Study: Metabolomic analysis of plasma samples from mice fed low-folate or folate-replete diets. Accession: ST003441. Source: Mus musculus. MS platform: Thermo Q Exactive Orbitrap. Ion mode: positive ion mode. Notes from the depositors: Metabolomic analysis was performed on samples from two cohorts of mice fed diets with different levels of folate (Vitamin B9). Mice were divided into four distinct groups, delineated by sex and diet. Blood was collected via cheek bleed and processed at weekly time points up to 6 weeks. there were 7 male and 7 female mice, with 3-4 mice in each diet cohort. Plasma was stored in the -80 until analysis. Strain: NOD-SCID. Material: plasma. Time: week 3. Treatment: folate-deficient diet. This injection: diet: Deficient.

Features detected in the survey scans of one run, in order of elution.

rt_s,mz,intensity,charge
1034,212.178,1.4e5,-
1036,233.915,1.2e5,-
1037,95.060,9.9e5,1
1037,274.944,1.1e5,-
1037,331.002,8.5e4,-
1038,109.101,2.0e5,-
1039,374.903,2.2e5,-
1039,212.015,1.3e5,-
1040,212.175,1.2e5,-
1044,168.069,3.9e5,-
1045,126.055,9.5e4,-
1047,212.012,1.3e5,-
1047,322.910,9.7e4,-
1047,203.053,9.1e4,-
1048,241.155,1.4e5,-
1048,297.960,9.7e4,-
1050,164.930,1.5e5,-
1051,152.047,3.2e5,-
1051,162.929,9.9e4,-
1051,422.868,9.3e4,-
1053,235.913,1.1e5,-
1053,438.841,9.8e4,-
1053,277.199,9.0e4,-
1054,144.927,5.8e5,-
1054,213.094,1.9e5,-
1055,186.944,2.2e5,-
1055,202.922,1.7e5,-
1055,296.926,1.4e5,-
1055,202.934,9.8e4,-
1055,266.915,8.5e4,-
1056,290.884,1.6e5,-
1056,194.118,1.5e5,-
1056,111.055,1.5e5,-
1056,226.937,1.5e5,-
1056,292.908,1.4e5,-
1056,250.892,1.4e5,-
1056,268.893,1.2e5,-
1056,186.912,1.2e5,-
1056,356.856,1.0e5,-
1056,226.904,1.0e5,-
1056,358.880,9.2e4,-
1056,396.848,9.0e4,-
1056,120.024,8.9e4,-
1056,308.885,8.9e4,-
1057,118.086,1.2e6,-
1057,135.096,1.3e5,-
1059,405.199,4.0e5,-
1060,236.073,3.6e5,-
1060,316.188,1.1e5,-
1061,228.007,1.1e5,-
1062,250.178,1.3e5,-
1065,194.115,4.2e5,-
1065,253.059,1.8e5,-
1065,897.756,1.4e5,-
1066,203.223,1.7e5,-
1066,137.106,1.4e5,-
1066,144.993,1.1e5,-
1066,107.070,9.6e4,-
1067,140.972,1.8e5,-
1067,362.023,1.4e5,-
1069,316.920,1.5e5,-
1070,815.746,2.6e5,-
1070,84.963,2.2e5,-
1070,128.979,1.9e5,-
1070,208.154,1.2e5,-
1070,175.090,1.0e5,-
1072,497.855,8.9e5,-
1072,583.810,8.1e5,-
1072,791.791,6.0e5,-
1072,464.857,5.7e5,-
1072,802.783,5.3e5,-
1072,689.773,2.7e5,-
1072,320.904,2.4e5,-
1072,290.884,1.2e5,-
1072,466.887,1.2e5,-
1073,561.828,1.1e6,-
1073,678.767,9.8e5,-
1073,634.819,8.0e5,-
1073,656.801,7.5e5,-
1073,234.930,7.2e5,-
1073,274.926,6.1e5,-
1073,425.867,5.3e5,-
1073,128.971,4.6e5,-
1073,526.831,4.5e5,-
1073,811.800,4.4e5,-
1073,610.864,3.8e5,-
1073,932.702,3.7e5,-
1073,769.809,3.7e5,-
1073,340.903,3.4e5,-
1073,248.931,3.0e5,-
1073,292.921,2.8e5,-
1073,540.349,2.8e5,-
1073,504.849,2.6e5,-
1073,837.720,2.4e5,-
1073,593.330,1.8e5,-
1073,890.702,1.7e5,-
1073,659.276,1.7e5,-
1073,286.928,1.6e5,-
1073,102.974,1.6e5,-
1074,742.756,1.2e6,-
1074,804.757,1.2e6,1
1074,581.837,1.1e6,-
1074,645.810,7.8e5,-
1074,667.792,6.9e5,-
1074,749.800,6.1e5,2
1074,950.737,5.4e5,-
1074,740.783,4.3e5,-
1074,855.764,4.3e5,-
1074,897.755,4.2e5,-
1074,866.725,3.7e5,-
1074,822.740,3.5e5,-
1074,895.783,3.5e5,-
1074,519.822,3.4e5,-
1074,751.772,3.2e5,-
1074,413.266,3.0e5,-
1074,426.868,3.0e5,-
1074,762.763,2.8e5,-
1074,778.827,2.8e5,-
1074,635.321,2.6e5,-
1074,719.302,2.2e5,-
1074,773.754,2.0e5,-
1074,85.219,1.4e5,-
1074,72.758,1.2e5,-
1075,612.837,1.2e6,-
1075,526.883,1.2e6,-
1075,623.828,1.1e6,-
1075,665.819,1.1e6,-
1075,466.856,1.0e6,-
1075,550.838,9.6e5,-
1075,844.773,8.5e5,-
1075,884.793,8.2e5,-
1075,696.818,8.0e5,-
1075,601.847,7.4e5,-
1075,685.827,7.3e5,-
1075,968.774,7.3e5,-
1075,687.800,6.8e5,-
1075,729.792,6.6e5,-
1075,780.801,6.3e5,-
1075,954.683,6.3e5,-
1075,870.701,5.8e5,-
1075,771.782,5.7e5,-
1075,784.735,5.6e5,-
1075,853.791,5.4e5,-
1075,886.763,5.0e5,-
1075,833.783,4.9e5,-
1075,694.846,4.8e5,-
1075,674.836,4.5e5,-
1075,910.721,4.3e5,-
1075,948.764,3.8e5,-
1075,976.665,3.4e5,-
1075,824.765,3.3e5,-
1075,590.856,3.1e5,-
1075,655.330,2.8e5,2
1075,73.196,2.6e5,-
1075,613.338,2.4e5,-
1075,606.294,2.3e5,-
1075,542.322,2.2e5,-
1075,317.997,2.2e5,-
1075,647.782,2.0e5,-
1075,214.028,2.0e5,-
1075,111.055,1.8e5,-
1075,657.303,1.7e5,-
1075,626.290,1.6e5,-
1075,594.832,1.4e5,-
1075,73.195,1.4e5,-
1076,393.863,1.2e6,-
1076,711.755,1.1e6,-
1076,625.787,8.8e5,-
1076,603.820,8.5e5,-
1076,826.738,8.4e5,-
1076,707.810,7.7e5,-
1076,718.801,7.2e5,-
1076,528.856,7.0e5,-
1076,709.782,5.8e5,-
1076,917.765,5.6e5,-
1076,559.855,5.1e5,-
1076,875.774,5.0e5,-
1076,455.864,4.8e5,-
1076,848.718,3.8e5,-
1076,285.029,3.7e5,-
1076,937.775,3.7e5,-
1076,939.748,3.2e5,-
1076,169.980,3.1e5,-
1076,553.313,3.0e5,-
1076,793.763,2.6e5,-
1076,413.873,2.5e5,-
1076,708.311,2.3e5,-
1076,414.362,2.2e5,-
1076,317.916,2.2e5,-
1076,186.957,1.9e5,-
1076,436.356,1.5e5,-
1077,539.847,1.2e6,-
1077,594.802,1.0e6,-
1077,800.810,1.0e6,-
1077,572.805,7.9e5,-
1077,477.846,7.6e5,-
1077,643.837,6.3e5,-
1077,128.970,5.1e5,-
1077,813.774,4.8e5,-
1077,864.783,4.6e5,-
